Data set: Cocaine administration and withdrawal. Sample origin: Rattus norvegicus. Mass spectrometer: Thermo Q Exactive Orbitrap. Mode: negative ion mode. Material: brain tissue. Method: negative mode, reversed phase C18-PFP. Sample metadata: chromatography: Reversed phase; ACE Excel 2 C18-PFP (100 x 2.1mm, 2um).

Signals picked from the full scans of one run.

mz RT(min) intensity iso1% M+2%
197.1 1.01 2.2e4 14 -
205.1 1.01 1.7e4 - -
826.1 1.01 1.2e4 - -
710.9 1.01 6.4e3 - -
290.2 1.01 6.2e3 - -
949.2 1.02 1.7e4 40 11
187.1 1.02 1.2e4 21 -
871.2 1.02 9.9e3 36 -
853.1 1.02 7.5e3 25 -
310.2 1.02 5.7e3 - -
245.2 1.03 1.6e4 - -
971.2 1.03 8.1e3 42 21
892.1 1.03 6.8e3 58 25
305.1 1.03 3.3e4 9 -
236.1 1.03 1.6e4 - -
452.9 1.03 8.3e3 29 -
407.9 1.04 2.4e4 24 4
469.8 1.04 7.8e3 - -
336.1 1.04 6.2e3 - -
547.8 1.05 1.1e4 21 18
487.0 1.05 9.0e3 35 24
425.0 1.05 8.7e3 23 -
548.9 1.05 6.6e3 29 -
909.0 1.05 6.4e3 43 -
372.1 1.06 2.6e4 21 10
249.1 1.06 7.4e3 - -
342.2 1.07 2.0e4 23 16
102.1 1.07 7.7e3 - -
299.2 1.08 2.2e4 - -
196.0 1.08 1.3e4 - -
310.1 1.08 1.3e4 20 15
817.0 1.08 1.2e4 26 20
303.0 1.09 2.3e4 22 -
628.1 1.09 1.8e4 26 -
631.1 1.09 1.4e4 27 28
154.1 1.09 1.2e4 - -
296.9 1.09 1.0e4 - -
630.0 1.09 6.4e3 - -
345.1 1.09 6.2e3 - -
259.2 1.09 5.8e3 - -
